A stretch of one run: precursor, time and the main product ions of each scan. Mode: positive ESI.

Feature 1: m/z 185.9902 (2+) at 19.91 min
Product m/z | 124.9376
rel. int. | 100

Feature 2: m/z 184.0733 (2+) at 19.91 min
Product m/z | 60.0810 | 86.0964 | 124.9999 | 184.0733
rel. int. | 12 | 59 | 37 | 100

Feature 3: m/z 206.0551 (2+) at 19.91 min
Product m/z | 86.0964 | 146.9818 | 206.0553
rel. int. | 33 | 100 | 19

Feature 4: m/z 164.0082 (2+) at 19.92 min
Product m/z | 58.0735 | 91.6222 | 120.9661 | 164.0082
rel. int. | 5 | 4 | 100 | 4

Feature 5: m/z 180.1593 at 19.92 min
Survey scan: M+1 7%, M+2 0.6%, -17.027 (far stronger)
Product m/z | 51.9403 | 107.0703 | 121.9139
rel. int. | 71 | 100 | 95

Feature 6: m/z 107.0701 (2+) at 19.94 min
Product m/z | 63.0443 | 89.0597
rel. int. | 13 | 100

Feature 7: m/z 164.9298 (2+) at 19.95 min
Product m/z | 62.9819 | 120.9661 | 164.9301
rel. int. | 39 | 2 | 100

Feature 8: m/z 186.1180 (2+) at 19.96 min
Product m/z | 124.9376 | 186.1182
rel. int. | 100 | 6

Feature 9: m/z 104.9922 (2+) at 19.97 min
Product m/z | 58.4434 | 59.8439 | 63.7720 | 70.9715 | 83.2225 | 109.7683 | 110.9440 | 123.7220
rel. int. | 71 | 71 | 61 | 70 | 72 | 100 | 80 | 82

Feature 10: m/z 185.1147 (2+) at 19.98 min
Product m/z | 53.8180 | 60.0810 | 61.0844 | 66.6346 | 75.2775 | 82.7556 | 87.0998 | 90.0316 | 91.6221 | 94.9105 | 99.7626 | 109.6426 | 125.0000 | 126.0033 | 137.3044 | 185.1149 | 191.9211 | 203.1891
rel. int. | 1 | 2 | 1 | 1 | 1 | 1 | 13 | 1 | 1 | 1 | 1 | 1 | 6 | 4 | 1 | 100 | 1 | 1

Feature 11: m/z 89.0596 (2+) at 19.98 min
Product m/z | 57.0618 | 58.0290 | 62.8975 | 65.3888 | 70.4571 | 71.0686 | 72.0445 | 72.0808 | 72.9372 | 77.9988 | 78.8999 | 87.0041 | 89.0597 | 91.6212 | 94.0970 | 97.1696
rel. int. | 3 | 3 | 3 | 3 | 3 | 3 | 16 | 5 | 4 | 4 | 3 | 17 | 100 | 5 | 3 | 3

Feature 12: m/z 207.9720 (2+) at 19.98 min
Product m/z | 62.9819 | 104.0083 | 106.0240 | 148.9352 | 164.9301 | 189.9616 | 207.9723
rel. int. | 10 | 4 | 62 | 48 | 33 | 4 | 100

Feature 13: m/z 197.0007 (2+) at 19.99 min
Product m/z | 70.9579 | 88.9684 | 111.9844 | 113.9637 | 114.9475 | 129.9951 | 132.9583 | 150.9689 | 155.9743 | 173.9849
rel. int. | 15 | 7 | 81 | 4 | 4 | 25 | 82 | 100 | 98 | 80

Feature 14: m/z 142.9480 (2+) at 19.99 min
Product m/z | 55.0545 | 58.0735 | 70.9580 | 72.9372 | 83.0855 | 90.9477 | 97.1011 | 124.9376 | 125.1075 | 132.9583 | 142.9482 | 150.9690
rel. int. | 5 | 5 | 8 | 13 | 4 | 10 | 5 | 100 | 6 | 16 | 65 | 16

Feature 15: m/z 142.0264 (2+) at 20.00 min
Product m/z | 55.0546 | 57.0702 | 60.0446 | 83.0856 | 118.9674 | 119.0193 | 142.0266
rel. int. | 45 | 100 | 17 | 11 | 18 | 4 | 27

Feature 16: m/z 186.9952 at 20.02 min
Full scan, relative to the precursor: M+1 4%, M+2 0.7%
Product m/z | 104.9923
rel. int. | 100

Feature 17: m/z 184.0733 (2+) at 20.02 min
Product m/z | 60.0810 | 86.0964 | 124.9999 | 184.0734
rel. int. | 12 | 58 | 38 | 100

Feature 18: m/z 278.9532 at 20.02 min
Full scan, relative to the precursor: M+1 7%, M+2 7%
Product m/z | 104.9923
rel. int. | 100

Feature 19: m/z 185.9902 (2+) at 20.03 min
Product m/z | 124.9375
rel. int. | 100

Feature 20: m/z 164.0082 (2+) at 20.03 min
Product m/z | 57.0702 | 58.0735 | 89.0596 | 120.9661 | 164.0082
rel. int. | 5 | 5 | 4 | 100 | 4

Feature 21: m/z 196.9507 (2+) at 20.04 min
Product m/z | 70.9579 | 88.9684 | 111.9844 | 113.9637 | 114.9475 | 129.9951 | 132.9583 | 150.9689 | 155.9742 | 173.9849
rel. int. | 15 | 6 | 80 | 4 | 4 | 24 | 78 | 100 | 98 | 78

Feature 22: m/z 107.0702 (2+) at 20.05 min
Product m/z | 63.0441 | 89.0597
rel. int. | 7 | 100

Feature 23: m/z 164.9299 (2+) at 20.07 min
Product m/z | 62.9819 | 120.9661 | 142.0349 | 164.9301
rel. int. | 39 | 2 | 2 | 100

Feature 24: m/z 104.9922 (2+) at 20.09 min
Product m/z | 51.3514 | 52.5995 | 55.5801 | 62.0409 | 66.7120 | 73.1193 | 85.1470 | 86.4318 | 88.7953 | 98.4156 | 114.4686 | 124.2700
rel. int. | 85 | 70 | 69 | 77 | 78 | 80 | 99 | 87 | 86 | 100 | 90 | 90

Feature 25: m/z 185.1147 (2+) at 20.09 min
Product m/z | 64.9529 | 74.0240 | 74.7823 | 87.0998 | 90.0489 | 97.3321 | 97.5204 | 124.2168 | 124.9998 | 126.0033 | 135.7016 | 148.4931 | 154.0073 | 169.8150 | 185.1149 | 187.7329 | 192.0113 | 203.9242
rel. int. | 1 | 1 | 1 | 17 | 1 | 1 | 1 | 1 | 8 | 6 | 1 | 1 | 1 | 1 | 100 | 1 | 1 | 1

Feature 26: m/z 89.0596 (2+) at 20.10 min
Product m/z | 56.7396 | 58.0289 | 67.5425 | 72.0444 | 72.0807 | 87.0041 | 89.0597 | 91.6213 | 96.6835 | 104.0849
rel. int. | 3 | 3 | 2 | 18 | 4 | 14 | 100 | 3 | 3 | 3

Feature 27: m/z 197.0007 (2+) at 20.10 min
Product m/z | 70.9579 | 88.9684 | 111.9844 | 113.9636 | 114.9474 | 129.9951 | 132.9583 | 150.9689 | 155.9742 | 173.9848
rel. int. | 18 | 6 | 78 | 4 | 4 | 20 | 81 | 100 | 95 | 81

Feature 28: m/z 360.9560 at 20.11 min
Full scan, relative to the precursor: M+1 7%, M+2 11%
Product m/z | 104.9923 | 129.0182
rel. int. | 100 | 5

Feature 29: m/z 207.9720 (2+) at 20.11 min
Product m/z | 62.9819 | 104.0083 | 106.0239 | 148.9352 | 148.9860 | 164.9301 | 165.1387 | 189.9617 | 207.9722
rel. int. | 9 | 4 | 61 | 50 | 3 | 33 | 4 | 4 | 100

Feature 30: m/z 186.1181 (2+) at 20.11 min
Product m/z | 124.9376 | 186.1182
rel. int. | 100 | 8

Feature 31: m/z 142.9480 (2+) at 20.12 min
Product m/z | 55.0545 | 70.9579 | 72.9372 | 83.0855 | 90.9477 | 109.1013 | 124.9376 | 125.1074 | 132.9583 | 142.9481 | 150.9689
rel. int. | 9 | 9 | 13 | 8 | 12 | 7 | 100 | 10 | 15 | 75 | 23

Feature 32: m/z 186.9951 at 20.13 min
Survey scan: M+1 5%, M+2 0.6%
Product m/z | 104.9923
rel. int. | 100

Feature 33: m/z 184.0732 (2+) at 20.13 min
Product m/z | 60.0810 | 86.0964 | 98.9841 | 124.9999 | 184.0733
rel. int. | 12 | 55 | 3 | 38 | 100

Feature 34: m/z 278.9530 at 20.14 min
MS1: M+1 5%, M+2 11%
Product m/z | 104.9923
rel. int. | 100

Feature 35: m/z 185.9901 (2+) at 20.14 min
Product m/z | 124.9376
rel. int. | 100

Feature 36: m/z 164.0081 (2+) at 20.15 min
Product m/z | 57.0702 | 58.0735 | 89.0596 | 90.0631 | 120.9662 | 164.0084
rel. int. | 7 | 6 | 5 | 4 | 100 | 5

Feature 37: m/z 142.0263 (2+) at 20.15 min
Product m/z | 55.0546 | 57.0702 | 60.0447 | 83.0855 | 101.0961 | 118.9674 | 119.0191 | 142.0265
rel. int. | 48 | 100 | 16 | 11 | 9 | 29 | 8 | 24

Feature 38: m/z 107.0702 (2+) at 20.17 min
Product m/z | 63.0443 | 89.0597
rel. int. | 5 | 100

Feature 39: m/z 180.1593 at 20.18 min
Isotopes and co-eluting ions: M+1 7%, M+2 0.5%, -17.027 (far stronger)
Product m/z | 58.3526 | 59.6527 | 65.1505 | 121.8531 | 137.3541
rel. int. | 64 | 75 | 68 | 90 | 100

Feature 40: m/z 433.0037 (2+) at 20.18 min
Product m/z | 71.0856 | 104.9923 | 186.9954
rel. int. | 4 | 100 | 23

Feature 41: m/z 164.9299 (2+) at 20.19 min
Product m/z | 62.9819 | 119.0191 | 120.9662 | 142.0350 | 164.9301
rel. int. | 40 | 3 | 3 | 4 | 100

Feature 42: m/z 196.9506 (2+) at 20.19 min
Product m/z | 70.9579 | 72.9371 | 88.9684 | 111.9844 | 113.9638 | 114.9475 | 129.9951 | 132.9583 | 150.9689 | 155.9743 | 173.9849
rel. int. | 18 | 4 | 6 | 86 | 4 | 5 | 22 | 84 | 100 | 97 | 77

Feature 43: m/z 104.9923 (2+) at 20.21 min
Product m/z | 50.8772 | 53.2032 | 54.4760 | 65.2489 | 65.4452 | 65.5867 | 66.3849 | 67.0675 | 72.0942 | 98.5472 | 104.9925 | 123.5576
rel. int. | 58 | 51 | 53 | 65 | 60 | 75 | 60 | 58 | 59 | 67 | 100 | 60

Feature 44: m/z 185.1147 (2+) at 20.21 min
Product m/z | 60.0810 | 61.0843 | 87.0998 | 91.6215 | 124.9999 | 126.0032 | 185.1149
rel. int. | 2 | 4 | 36 | 2 | 17 | 10 | 100

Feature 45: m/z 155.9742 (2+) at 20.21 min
Product m/z | 70.9579 | 72.9371 | 88.9684 | 110.0713 | 111.9844 | 129.9950 | 132.9583 | 150.9689 | 155.9742 | 173.9848
rel. int. | 30 | 7 | 5 | 13 | 34 | 6 | 100 | 62 | 9 | 5

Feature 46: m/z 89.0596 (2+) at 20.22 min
Product m/z | 55.5789 | 55.7523 | 58.0290 | 71.0685 | 72.0443 | 72.0808 | 80.7785 | 87.0040 | 89.0597 | 90.9476 | 91.6226 | 92.6688 | 95.0000 | 95.4878 | 97.5491 | 108.9540 | 108.9583
rel. int. | 2 | 2 | 4 | 4 | 11 | 4 | 2 | 13 | 100 | 3 | 5 | 3 | 2 | 2 | 2 | 2 | 3

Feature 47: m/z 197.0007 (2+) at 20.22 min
Product m/z | 70.9579 | 72.9371 | 88.9684 | 111.9844 | 114.9475 | 129.9950 | 132.9583 | 150.9689 | 155.9742 | 173.9848
rel. int. | 18 | 5 | 5 | 85 | 4 | 23 | 87 | 100 | 100 | 78

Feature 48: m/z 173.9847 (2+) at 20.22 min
Product m/z | 70.9579 | 72.9371 | 88.9684 | 90.9476 | 111.9844 | 113.9636 | 129.9951 | 131.9743 | 132.9583 | 149.9849 | 150.9689 | 155.9742 | 173.9848 | 191.9954
rel. int. | 19 | 5 | 7 | 4 | 50 | 5 | 24 | 100 | 86 | 49 | 91 | 48 | 40 | 6

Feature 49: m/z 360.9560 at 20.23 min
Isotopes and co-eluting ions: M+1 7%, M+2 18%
Product m/z | 104.9923 | 129.0182
rel. int. | 100 | 10

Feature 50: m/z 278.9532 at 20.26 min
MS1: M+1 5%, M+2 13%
Product m/z | 104.9923
rel. int. | 100

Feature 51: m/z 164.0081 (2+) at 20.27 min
Product m/z | 57.0702 | 58.0735 | 89.0597 | 90.0630 | 113.9637 | 120.9661 | 164.0083
rel. int. | 9 | 8 | 9 | 8 | 6 | 100 | 5

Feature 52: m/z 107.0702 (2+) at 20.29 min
Product m/z | 63.0442 | 89.0597 | 107.0703
rel. int. | 13 | 100 | 7

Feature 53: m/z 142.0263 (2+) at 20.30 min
Product m/z | 55.0546 | 57.0702 | 60.0447 | 83.0855 | 101.0963 | 116.9719 | 118.9674 | 119.0190 | 142.0265
rel. int. | 38 | 100 | 17 | 15 | 7 | 8 | 36 | 11 | 22

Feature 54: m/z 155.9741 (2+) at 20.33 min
Product m/z | 70.9579 | 72.9371 | 88.9684 | 110.0713 | 111.9844 | 129.9950 | 132.9583 | 150.9688 | 155.9742 | 173.9848
rel. int. | 31 | 8 | 6 | 20 | 34 | 6 | 100 | 59 | 9 | 5

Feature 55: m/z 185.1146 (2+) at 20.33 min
Product m/z | 60.0810 | 61.0844 | 86.0964 | 87.0998 | 124.9999 | 126.0032 | 185.1149
rel. int. | 8 | 13 | 6 | 100 | 49 | 27 | 92

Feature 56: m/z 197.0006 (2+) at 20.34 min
Product m/z | 70.9579 | 72.9371 | 88.9684 | 111.9844 | 114.9475 | 129.9950 | 132.9583 | 150.9689 | 155.9742 | 173.9848
rel. int. | 19 | 4 | 5 | 89 | 5 | 20 | 92 | 97 | 100 | 77

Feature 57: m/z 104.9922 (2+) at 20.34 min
Product m/z | 55.5644 | 59.3445 | 59.6646 | 62.1007 | 67.9367 | 73.3515 | 80.9864 | 91.6221 | 97.4286 | 110.0947 | 110.5362 | 117.3200 | 119.8577
rel. int. | 64 | 82 | 71 | 61 | 68 | 70 | 95 | 100 | 70 | 87 | 82 | 92 | 86

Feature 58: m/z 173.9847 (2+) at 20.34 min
Product m/z | 70.9579 | 72.9371 | 88.9684 | 90.9477 | 111.9844 | 113.9635 | 129.9951 | 131.9743 | 132.9583 | 149.9849 | 150.9689 | 155.9743 | 173.9848 | 191.9956
rel. int. | 17 | 6 | 7 | 5 | 48 | 4 | 27 | 100 | 78 | 50 | 89 | 45 | 47 | 8

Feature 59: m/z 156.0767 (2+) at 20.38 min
Product m/z | 70.9579 | 72.9371 | 88.9684 | 110.0713 | 111.9844 | 129.9950 | 132.9583 | 150.9689 | 156.0768 | 173.9848
rel. int. | 33 | 10 | 7 | 38 | 37 | 6 | 100 | 69 | 8 | 5

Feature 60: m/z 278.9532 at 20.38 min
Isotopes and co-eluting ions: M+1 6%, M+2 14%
Product m/z | 104.9923 | 149.0233
rel. int. | 100 | 9

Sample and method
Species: Mus musculus
MS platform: Thermo Exactive Plus Orbitrap
Material: bone marrow-derived macrophages
Method: HILIC, positive mode
Time: 9 h
Genotype: wild type
Treatment: cystine starvation
Sample: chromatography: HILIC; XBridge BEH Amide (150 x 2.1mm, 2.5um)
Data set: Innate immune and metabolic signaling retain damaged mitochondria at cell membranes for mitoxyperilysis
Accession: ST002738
